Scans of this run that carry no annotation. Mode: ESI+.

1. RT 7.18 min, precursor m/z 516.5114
264.2697 | 1.000
481.3879 | 0.032
516.5121 | 0.870

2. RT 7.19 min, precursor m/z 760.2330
184.0742 | 0.034
207.0300 | 0.013
221.0838 | 0.020
223.0603 | 0.025
266.9990 | 0.061
281.0522 | 0.072
281.0661 | 0.012
297.0740 | 0.016
341.0229 | 0.122
355.0693 | 0.367
371.0992 | 0.351
415.0364 | 0.049
429.0804 | 0.144
445.1189 | 0.158
503.1068 | 0.024
519.1375 | 0.021
574.5002 | 0.029
653.1280 | 0.038
700.4870 | 0.012
760.2277 | 1.000

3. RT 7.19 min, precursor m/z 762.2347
184.0733 | 0.054
211.0056 | 0.017
266.9962 | 0.017
268.9921 | 0.013
281.0518 | 0.061
282.0427 | 0.047
283.0418 | 0.041
283.0605 | 0.015
341.0296 | 0.032
343.0105 | 0.037
355.0724 | 0.172
356.0703 | 0.160
357.0468 | 0.015
357.0665 | 0.083
371.1012 | 0.093
372.0965 | 0.091
373.0944 | 0.096
415.0360 | 0.016
429.0936 | 0.132
431.0796 | 0.084
431.1100 | 0.022
445.1246 | 0.052
446.1182 | 0.069
447.1148 | 0.072
447.1372 | 0.017
655.1211 | 0.020
744.1880 | 0.029
762.2262 | 1.000

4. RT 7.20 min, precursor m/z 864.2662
221.0864 | 0.013
237.0786 | 0.051
266.9986 | 0.028
281.0518 | 0.050
297.0822 | 0.014
341.0168 | 0.055
355.0697 | 0.262
371.1002 | 0.144
415.0321 | 0.018
429.0887 | 0.105
445.1195 | 0.105
503.1049 | 0.040
519.1476 | 0.011
577.1302 | 0.026
593.1431 | 0.010
815.2086 | 0.137
829.2241 | 0.024
829.2593 | 0.009
864.2601 | 1.000

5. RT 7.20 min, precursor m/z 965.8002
413.2653 | 0.179
414.2682 | 0.102
574.5126 | 0.709
575.5162 | 0.991
965.7887 | 1.000

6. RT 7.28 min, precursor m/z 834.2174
207.0315 | 0.021
223.0630 | 0.072
266.9987 | 0.071
281.0509 | 0.155
297.0820 | 0.053
341.0178 | 0.171
355.0700 | 0.451
371.1011 | 0.598
429.0884 | 0.286
445.1197 | 0.406
447.0977 | 0.041
503.1044 | 0.046
519.1380 | 0.059
834.2172 | 1.000

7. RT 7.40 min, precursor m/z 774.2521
223.0626 | 0.018
266.9980 | 0.033
281.0498 | 0.067
297.0813 | 0.039
341.0167 | 0.080
355.0687 | 0.254
371.0998 | 0.335
429.0880 | 0.117
445.1195 | 0.191
503.1057 | 0.019
519.1381 | 0.034
774.2485 | 1.000

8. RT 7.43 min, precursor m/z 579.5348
301.1405 | 0.576
579.5323 | 1.000

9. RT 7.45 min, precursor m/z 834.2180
207.0317 | 0.007
223.0615 | 0.026
266.9984 | 0.023
281.0491 | 0.048
297.0824 | 0.016
341.0168 | 0.043
355.0688 | 0.184
371.0995 | 0.189
429.0864 | 0.075
445.1194 | 0.103
447.1007 | 0.010
503.1009 | 0.008
519.1370 | 0.011
774.4692 | 0.007
834.2147 | 1.000

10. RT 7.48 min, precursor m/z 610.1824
147.0649 | 0.027
221.0843 | 0.130
266.9993 | 0.117
281.0508 | 0.138
326.9652 | 0.025
355.0696 | 0.653
371.1012 | 0.025
400.9827 | 0.090
415.0360 | 0.060
489.0555 | 0.029
577.1249 | 0.037
610.1820 | 1.000

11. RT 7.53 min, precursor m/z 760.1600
97.0828 | 0.046
109.1010 | 0.049
147.0660 | 0.043
184.0674 | 0.128
223.0589 | 0.059
223.0710 | 0.053
267.0044 | 0.212
281.0540 | 0.181
297.0799 | 0.102
341.0241 | 0.174
355.0657 | 0.511
355.0825 | 0.241
371.0684 | 0.068
371.1015 | 1.000
429.0842 | 0.505
445.1165 | 0.141
492.3318 | 0.079
503.1147 | 0.053
579.5251 | 0.265
579.5504 | 0.085
651.1368 | 0.120
715.4547 | 0.126

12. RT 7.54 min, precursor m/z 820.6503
184.0731 | 0.106
762.5983 | 1.000
820.6461 | 0.238

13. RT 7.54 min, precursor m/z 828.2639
86.0954 | 0.010
147.0609 | 0.010
221.0928 | 0.085
281.0488 | 0.027
341.0207 | 0.039
355.0611 | 0.010
355.0837 | 0.015
371.0956 | 0.015
429.0839 | 0.258
725.3723 | 0.014
726.5379 | 0.021
768.5968 | 0.167
768.6404 | 0.015
784.5746 | 0.052
785.5839 | 0.015
785.5957 | 0.060
786.6246 | 0.015
811.4938 | 0.063
828.2562 | 1.000

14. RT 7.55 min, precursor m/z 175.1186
60.0547 | 0.039
60.0618 | 0.019
70.0676 | 0.433
116.0683 | 0.054
130.1030 | 0.028
158.0902 | 0.125
175.1162 | 1.000

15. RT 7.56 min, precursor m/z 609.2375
267.0016 | 0.173
355.0643 | 0.200
355.0795 | 1.000
497.2794 | 0.237

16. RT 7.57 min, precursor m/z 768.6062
104.0709 | 0.005
579.5313 | 0.118
585.5452 | 0.029
665.4630 | 0.014
685.4235 | 0.008
686.4348 | 0.109
709.5221 | 0.029
709.5715 | 0.006
751.2336 | 0.009
766.1491 | 0.006
768.5975 | 1.000

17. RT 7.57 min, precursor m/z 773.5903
111.0917 | 0.232
146.9808 | 0.030
184.0737 | 0.150
601.5173 | 0.067
725.4963 | 0.056
725.5266 | 0.057
762.5936 | 1.000
763.6016 | 0.119
763.6335 | 0.040

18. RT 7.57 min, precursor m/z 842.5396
601.5169 | 0.058
725.5081 | 0.115
784.5779 | 0.503
842.5394 | 1.000

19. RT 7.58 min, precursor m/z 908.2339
223.0653 | 0.016
267.0002 | 0.024
281.0507 | 0.057
297.0832 | 0.023
299.0612 | 0.012
341.0185 | 0.064
355.0660 | 0.220
371.0990 | 0.221
429.0882 | 0.110
445.1173 | 0.139
503.0991 | 0.017
503.1293 | 0.007
519.1330 | 0.026
521.1179 | 0.011
908.2358 | 1.000

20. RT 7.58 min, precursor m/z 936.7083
184.0714 | 0.075
274.2741 | 0.132
762.5999 | 0.930
784.5948 | 0.054
936.7031 | 1.000

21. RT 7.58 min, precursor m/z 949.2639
59.0598 | 0.013
59.0664 | 0.027
762.6118 | 0.023
784.5693 | 0.082
785.5598 | 0.059
785.5854 | 0.012
785.6072 | 0.023
889.5272 | 0.012
932.5546 | 0.051
949.2580 | 1.000

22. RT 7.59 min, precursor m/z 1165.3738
601.5076 | 0.066
685.4353 | 0.035
725.5001 | 0.064
784.5787 | 1.000
1165.3680 | 0.875

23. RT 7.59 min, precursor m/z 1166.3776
725.5008 | 0.056
726.5259 | 0.083
762.5884 | 0.040
784.5760 | 0.605
785.5869 | 0.669
786.5775 | 0.089
786.5965 | 0.030
786.6093 | 0.058
1081.2543 | 0.047
1166.3831 | 1.000

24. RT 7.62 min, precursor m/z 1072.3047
207.0319 | 0.017
221.0837 | 0.043
223.0627 | 0.037
266.9983 | 0.053
281.0505 | 0.158
295.1021 | 0.022
297.0810 | 0.049
341.0168 | 0.146
355.0685 | 0.405
369.1210 | 0.016
371.0995 | 0.479
415.0347 | 0.040
429.0867 | 0.362
445.1177 | 0.402
503.1054 | 0.228
519.1362 | 0.102
577.1227 | 0.071
593.1534 | 0.022
667.1707 | 0.019
741.1889 | 0.016
799.1788 | 0.030
815.2079 | 0.033
1021.2348 | 0.042
1037.2635 | 0.433
1068.8762 | 0.027
1072.2994 | 1.000

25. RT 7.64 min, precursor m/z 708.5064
439.2087 | 0.023
495.2647 | 0.085
551.3252 | 0.117
607.3902 | 0.162
663.4514 | 0.393
708.5076 | 1.000

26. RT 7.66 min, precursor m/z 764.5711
101.1093 | 0.051
102.1294 | 0.725
184.0739 | 0.692
185.0767 | 0.188
186.0781 | 0.068
495.2661 | 0.079
551.3275 | 0.109
579.5331 | 1.000
607.3926 | 0.172
663.4491 | 0.606

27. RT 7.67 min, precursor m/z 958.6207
607.3946 | 0.110
663.4502 | 1.000
680.4747 | 0.335
958.6262 | 0.141

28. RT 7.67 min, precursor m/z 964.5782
301.1411 | 0.039
685.4316 | 0.403
686.4337 | 1.000
964.5842 | 0.670

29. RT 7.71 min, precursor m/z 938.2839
221.0849 | 0.010
223.0626 | 0.005
237.0798 | 0.040
266.9989 | 0.017
281.0518 | 0.038
297.0818 | 0.008
341.0184 | 0.048
355.0691 | 0.162
371.1013 | 0.124
415.0353 | 0.008
429.0886 | 0.150
445.1180 | 0.083
503.1047 | 0.022
519.1374 | 0.025
651.1389 | 0.009
784.5782 | 0.020
785.5767 | 0.008
873.1926 | 0.005
889.2273 | 0.100
903.2458 | 0.022
938.2777 | 1.000

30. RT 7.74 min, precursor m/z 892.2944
59.0624 | 0.008
221.0873 | 0.016
223.0648 | 0.011
230.2454 | 0.009
267.0027 | 0.011
281.0518 | 0.063
341.0175 | 0.061
355.0686 | 0.273
371.1004 | 0.151
400.9843 | 0.008
415.0237 | 0.013
429.0886 | 0.101
445.1190 | 0.101
495.2848 | 0.016
503.1079 | 0.053
519.1459 | 0.015
577.1166 | 0.036
663.4610 | 0.009
784.5846 | 0.030
785.5897 | 0.019
815.2132 | 0.142
857.6987 | 0.014
892.2945 | 1.000

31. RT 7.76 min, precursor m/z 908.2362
223.0626 | 0.040
266.9985 | 0.052
281.0508 | 0.134
297.0818 | 0.052
341.0173 | 0.137
355.0695 | 0.374
371.1007 | 0.470
415.0349 | 0.017
429.0876 | 0.224
445.1190 | 0.335
503.1061 | 0.047
519.1370 | 0.072
521.1159 | 0.023
908.2337 | 1.000

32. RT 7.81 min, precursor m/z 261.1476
98.9761 | 1.000
99.9821 | 0.377
140.0045 | 0.594
141.0081 | 0.280
159.0005 | 0.336
159.0367 | 0.059
159.9982 | 0.417
200.0160 | 0.067
201.0643 | 0.467
243.1039 | 0.220

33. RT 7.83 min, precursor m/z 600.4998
109.1011 | 0.033
183.1722 | 0.082
309.2459 | 0.152
309.2771 | 0.115
327.2396 | 0.143
327.2523 | 0.271
327.2735 | 0.095
355.2785 | 0.332
383.3103 | 1.000
383.3469 | 0.031
411.3405 | 0.298
413.2546 | 0.107
415.2354 | 0.080
439.3787 | 0.589
467.4017 | 0.318
467.4323 | 0.085
495.4466 | 0.403
519.4779 | 0.054
523.4761 | 0.072
556.4962 | 0.074
556.5228 | 0.124
583.4528 | 0.057
583.5022 | 0.038

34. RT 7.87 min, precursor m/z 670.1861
73.0481 | 0.010
147.0664 | 0.016
207.0321 | 0.029
221.0847 | 0.049
266.9958 | 0.024
281.0506 | 0.029
295.0983 | 0.023
341.0190 | 0.151
341.0484 | 0.007
355.0718 | 0.113
400.9810 | 0.022
415.0360 | 0.017
429.0876 | 0.216
475.0081 | 0.011
668.0388 | 0.008
670.1838 | 1.000

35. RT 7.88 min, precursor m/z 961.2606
69.0491 | 0.008
71.0621 | 0.056
411.9489 | 0.005
412.3300 | 0.013
571.4317 | 0.013
579.5272 | 0.013
579.5577 | 0.006
609.4225 | 0.006
664.4468 | 0.014
665.4589 | 0.019
666.4435 | 0.020
666.4729 | 0.017
682.4633 | 0.031
784.5594 | 0.015
785.6193 | 0.007
885.5518 | 0.016
898.4930 | 0.008
901.4307 | 0.042
913.2675 | 0.008
930.8950 | 0.008
961.2683 | 1.000

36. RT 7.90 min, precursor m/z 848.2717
221.0842 | 0.009
223.0632 | 0.012
266.9978 | 0.031
281.0496 | 0.052
297.0825 | 0.026
341.0168 | 0.073
355.0683 | 0.195
371.0986 | 0.258
415.0301 | 0.008
429.0861 | 0.098
445.1177 | 0.159
503.1026 | 0.022
519.1389 | 0.030
593.1574 | 0.009
848.2672 | 1.000

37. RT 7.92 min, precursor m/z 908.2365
223.0623 | 0.015
266.9981 | 0.020
281.0503 | 0.049
297.0826 | 0.018
341.0161 | 0.052
355.0681 | 0.186
371.0994 | 0.191
415.0355 | 0.007
429.0867 | 0.093
445.1193 | 0.124
503.1064 | 0.015
519.1346 | 0.022
521.1141 | 0.007
908.2354 | 1.000

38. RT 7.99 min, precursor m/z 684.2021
147.0651 | 0.035
207.0316 | 0.064
221.0840 | 0.121
266.9990 | 0.055
281.0507 | 0.083
295.1026 | 0.032
324.9850 | 0.021
341.0177 | 0.359
355.0700 | 0.270
400.9836 | 0.058
429.0880 | 0.585
475.0041 | 0.020
489.0525 | 0.028
684.2006 | 1.000

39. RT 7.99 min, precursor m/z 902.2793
147.0615 | 0.010
207.0376 | 0.013
221.0828 | 0.033
281.0506 | 0.162
295.0941 | 0.018
341.0186 | 0.087
355.0670 | 0.051
371.1020 | 0.017
415.0199 | 0.018
415.0427 | 0.018
415.0694 | 0.009
429.0859 | 0.088
503.1073 | 0.157
577.1224 | 0.008
725.1852 | 0.008
784.5486 | 0.009
842.5205 | 0.012
869.2330 | 0.009
885.2657 | 0.029
885.3191 | 0.009
902.2758 | 1.000

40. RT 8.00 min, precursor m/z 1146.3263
221.0837 | 0.030
223.0628 | 0.019
266.9986 | 0.035
281.0511 | 0.099
295.1032 | 0.017
297.0824 | 0.027
341.0179 | 0.099
355.0696 | 0.289
369.1219 | 0.013
371.1008 | 0.317
415.0360 | 0.025
429.0881 | 0.285
445.1197 | 0.278
503.1069 | 0.135
519.1379 | 0.066
577.1254 | 0.038
593.1537 | 0.011
651.1425 | 0.024
741.1932 | 0.019
815.2120 | 0.011
873.1908 | 0.020
889.2288 | 0.023
1095.2577 | 0.035
1111.2882 | 0.354
1142.6597 | 0.020
1146.3229 | 1.000

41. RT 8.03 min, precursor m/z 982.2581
223.0637 | 0.006
267.0013 | 0.017
281.0511 | 0.039
297.0822 | 0.017
341.0169 | 0.045
355.0704 | 0.165
371.1000 | 0.181
429.0858 | 0.090
445.1197 | 0.128
503.1079 | 0.020
519.1341 | 0.026
982.2560 | 1.000

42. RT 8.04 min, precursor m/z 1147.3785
221.0833 | 0.056
223.0630 | 0.033
266.9992 | 0.066
281.0503 | 0.211
282.0509 | 0.074
297.0809 | 0.041
341.0170 | 0.199
342.0176 | 0.096
355.0694 | 0.674
356.0704 | 0.319
371.1006 | 0.666
372.1019 | 0.353
429.0874 | 0.548
430.0887 | 0.372
445.1190 | 0.463
446.1197 | 0.318
503.1052 | 0.186
504.1088 | 0.142
519.1367 | 0.096
520.1373 | 0.075
577.1248 | 0.045
578.1234 | 0.048
652.1486 | 0.033
874.1987 | 0.035
890.2350 | 0.043
1096.2570 | 0.084
1112.2852 | 1.000
1143.6609 | 0.034

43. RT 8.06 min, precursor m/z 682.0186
440.2037 | 0.066
495.2607 | 0.089
496.2669 | 0.257
497.2610 | 0.038
551.3235 | 0.042
552.3361 | 0.219
553.3369 | 0.046
608.3949 | 0.350
609.3922 | 0.134
664.4576 | 1.000
665.4596 | 0.589

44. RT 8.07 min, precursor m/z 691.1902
301.1415 | 0.289
344.0150 | 0.039
413.2640 | 1.000
432.0823 | 0.035
433.0825 | 0.044
434.0853 | 0.052

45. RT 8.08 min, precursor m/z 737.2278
69.0472 | 0.017
71.0622 | 0.186
74.0982 | 0.051
178.9980 | 0.012
301.1314 | 0.006
301.1422 | 0.022
355.0742 | 0.013
432.2716 | 0.045
579.5333 | 0.154
612.2692 | 0.022
619.0861 | 0.013
642.2894 | 0.009
664.4417 | 0.028
664.4725 | 0.009
677.4308 | 0.014
679.3075 | 0.019
702.5510 | 0.033
702.5713 | 0.059
737.2264 | 1.000

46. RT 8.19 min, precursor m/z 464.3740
74.0976 | 1.000
149.0302 | 0.074
341.0100 | 0.112
429.0761 | 0.378
431.0885 | 0.042
447.1203 | 0.515
464.3774 | 0.855

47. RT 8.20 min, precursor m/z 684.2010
147.0650 | 0.012
207.0320 | 0.021
221.0844 | 0.039
266.9981 | 0.018
281.0510 | 0.030
295.1019 | 0.015
341.0154 | 0.177
355.0686 | 0.101
400.9825 | 0.022
429.0865 | 0.262
489.0542 | 0.008
684.2010 | 1.000

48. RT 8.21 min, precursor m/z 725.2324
59.0612 | 0.073
335.1218 | 0.255
413.2654 | 0.079
413.2847 | 0.044
496.2805 | 0.021
608.3619 | 0.034
609.3875 | 0.095
664.4394 | 0.024
664.4775 | 0.012
664.9670 | 0.048
665.4371 | 0.104
665.4611 | 0.277
675.6664 | 0.024
725.2256 | 1.000

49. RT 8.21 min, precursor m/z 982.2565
223.0626 | 0.021
266.9986 | 0.035
281.0505 | 0.086
297.0810 | 0.042
341.0172 | 0.094
355.0692 | 0.267
371.1003 | 0.374
415.0360 | 0.015
429.0871 | 0.165
445.1186 | 0.272
503.1060 | 0.045
519.1356 | 0.063
521.1167 | 0.011
593.1537 | 0.012
595.1352 | 0.012
982.2532 | 1.000

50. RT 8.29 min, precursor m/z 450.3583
59.0628 | 1.000
60.0640 | 0.049
60.0788 | 0.073

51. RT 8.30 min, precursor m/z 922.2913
221.0938 | 0.008
266.9990 | 0.018
281.0505 | 0.028
281.0623 | 0.008
297.0814 | 0.022
341.0213 | 0.049
355.0676 | 0.177
371.0999 | 0.209
415.0283 | 0.016
429.0874 | 0.111
445.1169 | 0.175
503.1054 | 0.031
519.1298 | 0.054
579.5345 | 0.013
922.2827 | 1.000

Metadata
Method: QTOF positive mode
Material: lipid standards
Run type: standard
Project: Metabolomics Workbench ST000722 - GNPS - Metabolomics of Diapause in Aedes albopictus
Keywords: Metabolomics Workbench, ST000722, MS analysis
